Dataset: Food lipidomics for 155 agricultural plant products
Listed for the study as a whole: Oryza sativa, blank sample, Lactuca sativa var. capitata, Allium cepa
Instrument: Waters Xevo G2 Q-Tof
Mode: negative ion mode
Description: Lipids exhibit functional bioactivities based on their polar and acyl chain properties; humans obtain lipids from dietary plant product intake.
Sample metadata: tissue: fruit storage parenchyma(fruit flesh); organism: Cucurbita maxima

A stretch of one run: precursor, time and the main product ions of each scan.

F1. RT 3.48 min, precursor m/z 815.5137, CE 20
125.0237 = 113
148.9919 = 75
164.9851 = 234
207.0011 = 117
225.0069 = 999
255.2312 = 79
295.2182 = 87
537.2740 = 72
557.0386 = 70
557.1133 = 126
559.2695 = 331
560.2590 = 78
795.5959 = 62
812.4544 = 63

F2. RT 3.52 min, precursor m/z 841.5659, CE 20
125.0239 = 110
164.9901 = 235
206.9981 = 208
225.0109 = 789
226.1351 = 124
279.2292 = 105
281.2556 = 149
295.2302 = 159
561.2452 = 434
561.2788 = 999
562.2643 = 246
563.2645 = 219
814.3360 = 234
827.7444 = 311

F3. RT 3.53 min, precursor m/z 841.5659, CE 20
125.0294 = 70
134.9740 = 105
149.0029 = 113
164.9842 = 105
206.9982 = 62
225.0089 = 999
227.0047 = 77
253.0785 = 82
281.2463 = 91
295.2316 = 76
559.2606 = 82
561.2546 = 179
561.2910 = 137
562.2701 = 128

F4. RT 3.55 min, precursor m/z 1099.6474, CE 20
277.2188 = 141
279.2334 = 219
397.1384 = 430
541.1793 = 890
542.1819 = 200
559.1915 = 999
560.1985 = 250
577.2019 = 202
819.4019 = 286
820.4059 = 159
821.4141 = 352
837.4104 = 226
839.4332 = 230
1099.6477 = 826

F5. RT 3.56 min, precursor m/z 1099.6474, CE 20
161.0463 = 161
397.1371 = 572
415.1513 = 204
541.1815 = 872
542.1860 = 190
559.1934 = 971
560.1973 = 197
577.2023 = 150
819.4089 = 319
820.4078 = 145
821.4235 = 403
837.4194 = 269
839.4283 = 312
1099.6476 = 999

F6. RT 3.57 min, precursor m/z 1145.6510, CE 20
397.1342 = 191
398.1654 = 102
541.1764 = 244
541.2027 = 113
559.1506 = 399
559.1957 = 247
559.4288 = 120
560.1862 = 244
821.4611 = 102
838.3890 = 116
840.3806 = 126
1099.6466 = 999
1100.6775 = 619
1101.6504 = 170

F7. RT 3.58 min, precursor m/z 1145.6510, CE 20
125.0215 = 332
161.0469 = 751
324.1244 = 142
541.1576 = 999
541.1981 = 857
542.1861 = 121
559.1902 = 474
819.3980 = 520
821.4427 = 367
822.4260 = 147
839.4362 = 448
1099.6179 = 429
1099.6797 = 313
1100.6642 = 633

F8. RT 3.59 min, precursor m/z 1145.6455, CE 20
180.0380 = 181
379.1392 = 113
443.1364 = 118
541.1829 = 509
559.1834 = 407
560.2048 = 147
577.2048 = 475
678.3885 = 220
819.4014 = 206
837.4293 = 132
839.4941 = 147
1099.6569 = 999
1100.6310 = 470
1101.6935 = 113

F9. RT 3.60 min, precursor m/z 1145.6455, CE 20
104.1406 = 73
321.2515 = 73
384.1216 = 186
541.1991 = 109
559.1844 = 478
578.1890 = 146
630.7990 = 69
820.4218 = 73
837.4316 = 87
838.4458 = 87
839.4265 = 346
937.6790 = 102
1099.6840 = 999
1100.6680 = 91

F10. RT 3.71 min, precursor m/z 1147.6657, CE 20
235.0925 = 90
397.1427 = 192
541.1492 = 321
541.1815 = 428
559.1904 = 513
560.1718 = 124
577.2034 = 177
820.5281 = 82
821.4211 = 406
822.4319 = 210
839.4227 = 141
1101.6777 = 999
1102.6812 = 756
1103.6741 = 232

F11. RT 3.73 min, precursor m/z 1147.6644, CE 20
277.2076 = 319
279.2322 = 228
397.1399 = 264
541.1989 = 369
542.1866 = 399
559.1940 = 691
577.2054 = 267
821.4348 = 433
822.4239 = 305
823.4111 = 242
839.4252 = 401
1101.6604 = 999
1102.6804 = 649
1103.6866 = 476

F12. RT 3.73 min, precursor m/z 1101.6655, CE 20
279.2327 = 234
397.1398 = 350
415.1488 = 173
541.1786 = 981
542.1885 = 184
559.1910 = 999
560.1909 = 208
577.1982 = 281
821.4258 = 410
822.4122 = 268
823.4341 = 155
839.4291 = 298
840.4250 = 146
1101.6626 = 864

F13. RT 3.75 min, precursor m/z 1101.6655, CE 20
279.2343 = 167
397.1374 = 452
415.1494 = 110
541.1779 = 875
542.1923 = 334
559.1896 = 853
560.1979 = 235
577.1888 = 162
819.4118 = 135
821.4234 = 495
822.4207 = 158
823.4285 = 220
839.4274 = 362
1101.6635 = 999

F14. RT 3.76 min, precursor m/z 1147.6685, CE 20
199.0523 = 114
253.0892 = 133
519.9734 = 152
541.1705 = 486
559.1780 = 306
560.2059 = 133
785.3849 = 118
819.4126 = 164
821.4337 = 455
839.4111 = 334
839.4510 = 543
1101.6581 = 999
1102.6606 = 819
1103.6449 = 260

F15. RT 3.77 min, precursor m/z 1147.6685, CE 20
143.0334 = 427
270.0852 = 208
279.2379 = 182
397.1153 = 734
541.1729 = 999
577.2056 = 239
578.2056 = 291
819.3710 = 323
821.4323 = 713
840.4315 = 161
841.4595 = 349
1101.6752 = 496
1102.6337 = 172
1102.6892 = 219

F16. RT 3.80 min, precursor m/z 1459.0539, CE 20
255.2360 = 12
279.2267 = 16
280.2376 = 15
703.9794 = 13
732.4606 = 16
745.5046 = 999
746.5078 = 308
747.5123 = 53
1459.0527 = 54

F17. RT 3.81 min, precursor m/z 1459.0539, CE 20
255.2275 = 26
255.2399 = 14
279.2397 = 10
308.1150 = 17
743.5491 = 17
744.5123 = 14
745.5060 = 999
745.6733 = 12
745.7073 = 12
746.5107 = 365
747.5049 = 36
1459.0339 = 38

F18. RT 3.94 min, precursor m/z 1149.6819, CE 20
115.0428 = 145
194.9298 = 274
212.0582 = 219
279.2179 = 145
281.2527 = 172
295.1068 = 149
415.1347 = 239
541.1720 = 794
559.1893 = 572
822.4146 = 192
823.4177 = 642
841.4613 = 697
1103.6641 = 999
1104.7122 = 403

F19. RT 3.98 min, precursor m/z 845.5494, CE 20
225.0131 = 42
225.0522 = 11
226.0165 = 22
227.0012 = 19
255.2362 = 8
281.2505 = 71
298.9857 = 11
403.1367 = 8
520.2645 = 16
561.2562 = 18
563.2903 = 33
756.3595 = 9
763.7140 = 15
845.5411 = 999

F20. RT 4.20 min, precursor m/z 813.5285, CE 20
255.2170 = 155
277.2208 = 111
279.2368 = 999
280.2362 = 494
391.2467 = 200
532.3490 = 183
742.5378 = 111
742.5824 = 105
754.5303 = 122
813.5301 = 633

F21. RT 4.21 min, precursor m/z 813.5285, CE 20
255.2388 = 999
279.2265 = 532
310.2825 = 216
756.5206 = 127
813.5254 = 713

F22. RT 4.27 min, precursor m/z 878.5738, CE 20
255.2329 = 195
256.2335 = 17
281.2485 = 463
281.3444 = 19
282.2517 = 108
434.2571 = 20
452.2560 = 121
480.8078 = 19
716.5221 = 440
717.5313 = 136
718.5355 = 39
758.5309 = 30
759.5401 = 47
878.5725 = 999

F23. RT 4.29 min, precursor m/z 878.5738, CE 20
140.0172 = 25
152.9890 = 33
255.2144 = 65
255.2339 = 260
256.2382 = 59
281.2493 = 999
282.2528 = 132
391.2238 = 68
452.2713 = 52
464.3000 = 27
716.5237 = 589
717.5261 = 357
718.5329 = 75
878.5769 = 765

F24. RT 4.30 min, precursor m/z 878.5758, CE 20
152.9973 = 95
255.2337 = 244
256.2395 = 102
281.2484 = 739
282.2508 = 122
283.2631 = 47
418.2437 = 41
434.2883 = 33
452.2802 = 83
716.5233 = 541
717.5110 = 289
718.5164 = 44
758.5253 = 105
878.5749 = 999

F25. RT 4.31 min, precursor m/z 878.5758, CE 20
255.2302 = 288
281.2490 = 999
282.2490 = 213
391.2423 = 46
452.2758 = 83
460.2310 = 22
461.2892 = 21
596.3233 = 26
716.5209 = 628
717.5328 = 340
758.5005 = 65
758.5417 = 63
768.5484 = 24
878.5775 = 928

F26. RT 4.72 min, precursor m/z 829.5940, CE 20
240.8344 = 52
253.0766 = 26
253.0944 = 40
279.2403 = 81
281.2492 = 999
282.2529 = 478
283.2516 = 61
519.3548 = 42
768.5063 = 34
769.5906 = 24
770.5565 = 242
771.5715 = 115
782.5752 = 37
782.6265 = 24

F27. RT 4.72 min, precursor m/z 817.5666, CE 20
269.2398 = 33
281.2342 = 74
281.2506 = 108
384.8988 = 53
481.3194 = 39
519.7355 = 73
758.5251 = 39
758.5858 = 53
768.5572 = 46
770.5613 = 42
817.5676 = 999

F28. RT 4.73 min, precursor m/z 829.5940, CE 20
253.0901 = 15
279.2371 = 17
281.2472 = 999
281.3049 = 29
282.2533 = 506
283.2575 = 57
506.3232 = 15
518.3591 = 25
521.3647 = 23
768.5582 = 25
770.5610 = 180
771.5405 = 24
771.5842 = 26
782.5924 = 58

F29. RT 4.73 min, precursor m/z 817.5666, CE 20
279.2440 = 104
281.2517 = 241
282.2451 = 83
290.2287 = 200
462.3028 = 229
518.3395 = 121
553.3535 = 96
729.5288 = 92
758.5395 = 96
758.6111 = 83
770.5582 = 466
817.5586 = 999

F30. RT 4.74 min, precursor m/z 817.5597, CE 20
99.8714 = 80
255.2424 = 126
279.2430 = 49
281.2402 = 70
518.3411 = 75
758.5826 = 49
815.5310 = 42
817.5536 = 999

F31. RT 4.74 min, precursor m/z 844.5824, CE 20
281.2343 = 195
281.2548 = 492
282.2364 = 290
295.2539 = 130
296.2664 = 659
367.3632 = 159
506.3316 = 159
507.3265 = 145
784.5911 = 999
785.5837 = 145
844.5825 = 210

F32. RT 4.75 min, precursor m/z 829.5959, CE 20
224.0532 = 15
253.0916 = 11
279.2276 = 46
279.2434 = 23
281.2473 = 999
282.2504 = 354
283.2515 = 41
506.3312 = 27
517.3494 = 39
518.3397 = 45
770.5691 = 133
771.5740 = 86
782.5888 = 69
785.5932 = 25

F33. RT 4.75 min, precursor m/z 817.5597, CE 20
180.1135 = 245
269.2471 = 478
269.2672 = 189
281.2335 = 249
577.3799 = 72
758.6429 = 140
770.5910 = 84
817.5475 = 999

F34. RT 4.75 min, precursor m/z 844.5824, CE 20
277.2204 = 596
281.2543 = 999
283.2545 = 155
295.2668 = 681
296.2914 = 240
310.9631 = 155
784.5734 = 139
785.5754 = 743
786.5767 = 387

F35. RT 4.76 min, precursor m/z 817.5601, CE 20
136.8774 = 214
269.2468 = 387
281.0853 = 449
281.2415 = 999
282.2538 = 530
283.2459 = 550
389.1346 = 275
504.2993 = 652
506.3452 = 275
655.5836 = 234
745.5312 = 510
758.5666 = 754

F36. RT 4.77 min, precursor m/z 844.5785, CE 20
161.0246 = 230
168.0395 = 384
255.2537 = 254
279.2317 = 999
280.2246 = 223
281.2370 = 284
281.2676 = 254
295.2646 = 230
296.2647 = 324
296.2773 = 177
579.4084 = 154
784.5900 = 277
785.5666 = 622
842.6300 = 177

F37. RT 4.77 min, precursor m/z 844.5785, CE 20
234.1169 = 225
280.2386 = 225
281.2456 = 970
282.2451 = 294
295.2543 = 633
295.2731 = 196
296.3574 = 999
435.2580 = 333
502.3423 = 431
520.3312 = 382
729.7676 = 196
784.6194 = 245

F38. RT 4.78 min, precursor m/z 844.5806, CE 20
123.9855 = 105
168.8985 = 83
281.2531 = 731
282.2687 = 153
295.2282 = 109
295.2594 = 999
295.2826 = 127
296.2705 = 210
520.3474 = 92
784.5797 = 660
785.6640 = 171
786.6079 = 127
844.5776 = 241

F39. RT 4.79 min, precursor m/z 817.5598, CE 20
168.0423 = 240
255.2349 = 461
269.2448 = 253
281.2511 = 999
411.3642 = 136
462.2772 = 162
521.3741 = 123
669.6641 = 130
729.5476 = 175
744.5472 = 182
758.5232 = 162
758.5957 = 117
766.5707 = 357
815.6583 = 545

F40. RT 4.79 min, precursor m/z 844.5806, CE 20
265.2239 = 164
277.0470 = 126
281.2446 = 355
295.2492 = 333
367.3673 = 999
390.2549 = 142
784.6129 = 164
785.5846 = 355

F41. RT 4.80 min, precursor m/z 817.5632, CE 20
113.0196 = 83
143.0385 = 62
281.2296 = 201
281.2551 = 232
282.2512 = 132
283.2749 = 184
295.2706 = 239
730.5471 = 73
758.5030 = 69
770.5584 = 62
817.5634 = 999

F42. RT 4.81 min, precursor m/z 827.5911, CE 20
235.0853 = 54
279.2357 = 206
280.2356 = 56
281.2491 = 999
282.2550 = 146
282.2741 = 44
283.2625 = 336
284.2708 = 125
767.5624 = 52
769.5239 = 42
770.5423 = 59
770.5757 = 69
781.5709 = 103
782.5822 = 156

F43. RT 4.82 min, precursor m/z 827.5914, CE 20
211.1030 = 62
253.0963 = 61
279.2276 = 413
279.2441 = 300
281.2437 = 999
283.2542 = 74
283.2722 = 126
284.2597 = 59
461.2972 = 45
506.3091 = 57
508.3474 = 134
519.2766 = 65
770.5820 = 135
781.5881 = 94

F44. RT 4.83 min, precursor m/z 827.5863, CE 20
253.0904 = 232
253.2556 = 177
277.1930 = 112
279.2068 = 115
279.2307 = 259
279.2460 = 671
280.2388 = 484
281.2486 = 999
282.2408 = 149
283.2617 = 596
515.3151 = 681
520.3398 = 180
766.5357 = 198
770.5620 = 799

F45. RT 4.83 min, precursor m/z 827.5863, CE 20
224.0633 = 49
253.0937 = 165
255.2163 = 104
279.2132 = 170
279.2339 = 404
281.2491 = 999
283.2616 = 79
284.2714 = 60
324.2966 = 56
506.3345 = 50
519.3321 = 50
767.5187 = 253
770.5646 = 249
781.5624 = 72

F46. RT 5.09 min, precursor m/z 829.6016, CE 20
236.0928 = 99
253.1088 = 244
279.2271 = 810
281.2473 = 835
283.2570 = 999
284.2606 = 141
285.1179 = 153
488.3131 = 196
728.5250 = 283
770.5597 = 253
771.5733 = 202
772.5892 = 355
783.6216 = 99
829.5945 = 117

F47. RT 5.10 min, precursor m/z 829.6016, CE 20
125.0943 = 84
235.0889 = 173
238.8450 = 63
254.2143 = 73
281.2383 = 372
281.2551 = 999
282.2552 = 134
283.2409 = 80
283.2633 = 467
424.3723 = 105
438.3979 = 68
468.3536 = 68
770.5661 = 408
772.5974 = 295

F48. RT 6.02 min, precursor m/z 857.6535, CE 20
152.9940 = 333
157.1987 = 354
160.9340 = 395
256.2219 = 999
281.2479 = 219
293.2045 = 281
353.3593 = 593
533.1074 = 219
769.5820 = 250
797.7603 = 219
812.5752 = 416
814.4029 = 843
849.5695 = 291
857.6488 = 583

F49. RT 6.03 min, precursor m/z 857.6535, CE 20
122.7747 = 473
353.3419 = 999
354.3527 = 631
355.6985 = 473

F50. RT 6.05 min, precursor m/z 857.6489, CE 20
126.0819 = 727
176.8386 = 999
178.8471 = 575
281.2422 = 757
339.3117 = 666
505.8599 = 787

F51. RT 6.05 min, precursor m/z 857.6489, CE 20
178.8415 = 511
179.8955 = 999
551.2322 = 418
622.2715 = 581
857.6420 = 558

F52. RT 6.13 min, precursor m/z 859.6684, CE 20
134.1153 = 329
178.8313 = 228
281.2485 = 991
281.2581 = 367
294.2417 = 999
483.4573 = 443
773.6097 = 316

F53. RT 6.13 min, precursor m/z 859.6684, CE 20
282.2518 = 581
353.3356 = 418
355.3409 = 581
490.3402 = 999
772.6264 = 697
859.6589 = 720

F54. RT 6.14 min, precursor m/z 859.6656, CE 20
194.9220 = 310
311.2877 = 431
353.3408 = 844
395.2369 = 999
594.3669 = 379
751.8690 = 344

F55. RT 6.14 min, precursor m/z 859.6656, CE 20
282.3221 = 500
297.0301 = 527
354.3557 = 999

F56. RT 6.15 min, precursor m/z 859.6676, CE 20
277.0489 = 419
281.2572 = 774
418.2696 = 999
841.6782 = 419
859.6762 = 935

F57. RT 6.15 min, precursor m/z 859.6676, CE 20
255.2397 = 152
292.3459 = 152
793.6027 = 254
859.6756 = 999

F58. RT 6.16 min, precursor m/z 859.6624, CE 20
255.2364 = 491
325.1273 = 113
339.3289 = 406
825.3492 = 135
859.6589 = 999

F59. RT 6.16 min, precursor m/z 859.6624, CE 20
178.8429 = 526
282.2424 = 263
288.9848 = 326
798.5491 = 252
859.6673 = 999

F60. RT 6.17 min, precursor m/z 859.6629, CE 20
409.2614 = 92
578.1552 = 115
758.5623 = 83
859.6748 = 999

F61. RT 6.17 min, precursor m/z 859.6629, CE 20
145.0294 = 195
282.2623 = 156
417.2482 = 172
489.8647 = 226
513.6571 = 140
800.6400 = 999

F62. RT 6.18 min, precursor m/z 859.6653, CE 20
195.8114 = 219
223.2614 = 341
353.3341 = 390
489.3388 = 353
490.3402 = 231
520.2961 = 280
771.5850 = 719
782.5131 = 853
859.6626 = 999

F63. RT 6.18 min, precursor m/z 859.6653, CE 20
124.0881 = 437
255.2297 = 343
489.3406 = 515
724.9614 = 484
771.5777 = 999

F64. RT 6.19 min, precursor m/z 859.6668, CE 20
101.0274 = 182
137.0082 = 383
164.0372 = 202
183.0143 = 202
353.3440 = 535
475.2260 = 303
771.5958 = 192
772.5805 = 242
859.6710 = 999

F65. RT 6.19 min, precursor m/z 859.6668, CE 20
190.8501 = 999

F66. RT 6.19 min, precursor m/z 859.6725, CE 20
178.8361 = 283
771.5931 = 462
783.5458 = 999

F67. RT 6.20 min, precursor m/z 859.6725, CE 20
102.0500 = 999
772.5967 = 949

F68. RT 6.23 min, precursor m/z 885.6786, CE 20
140.0841 = 69
280.7119 = 80
281.2409 = 73
303.1684 = 157
395.3972 = 168
839.8081 = 96
885.6759 = 999

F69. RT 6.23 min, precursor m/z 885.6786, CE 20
447.5062 = 999
578.2120 = 699
802.4092 = 766
828.6676 = 633

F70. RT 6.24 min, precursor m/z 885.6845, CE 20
279.2136 = 916
308.7369 = 638
358.8805 = 500
381.3658 = 583
525.8752 = 833
596.5917 = 611
827.6654 = 999
842.6354 = 638

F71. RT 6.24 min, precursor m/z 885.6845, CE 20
281.2444 = 169
518.3757 = 152
558.2304 = 209
826.6085 = 130
827.6484 = 113
828.6503 = 220
885.6843 = 999

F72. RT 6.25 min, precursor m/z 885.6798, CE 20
142.9011 = 213
152.9985 = 221
193.8513 = 229
281.2416 = 622
621.0825 = 295
848.6398 = 180
885.6757 = 999

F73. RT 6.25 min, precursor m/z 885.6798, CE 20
170.9942 = 222
281.2448 = 999
639.5731 = 222

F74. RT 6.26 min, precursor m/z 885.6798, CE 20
148.8703 = 307
170.8878 = 263
281.2444 = 999
535.3732 = 439
813.9547 = 198

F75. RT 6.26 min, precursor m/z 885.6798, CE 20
267.1869 = 294
281.2341 = 216
281.2543 = 196
289.0707 = 274
489.2521 = 461
828.6328 = 176
885.6826 = 999

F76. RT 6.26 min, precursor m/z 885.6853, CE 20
164.9289 = 112
281.2319 = 155
367.3575 = 279
470.1270 = 999
535.3941 = 223

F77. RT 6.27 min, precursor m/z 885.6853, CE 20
152.9942 = 633
731.6136 = 699
799.6303 = 999

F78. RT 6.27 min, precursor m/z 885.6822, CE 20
127.0546 = 419
278.2968 = 500
326.9390 = 500
461.0206 = 306
841.1729 = 999

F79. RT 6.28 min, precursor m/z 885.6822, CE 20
188.8531 = 583
282.2573 = 999
799.6799 = 300
826.6867 = 666

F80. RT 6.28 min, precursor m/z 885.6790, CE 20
204.9481 = 356
282.2471 = 745
367.3629 = 999

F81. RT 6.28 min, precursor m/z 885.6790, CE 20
186.8545 = 295
224.0397 = 999
537.9430 = 436
620.3118 = 380
797.3806 = 366
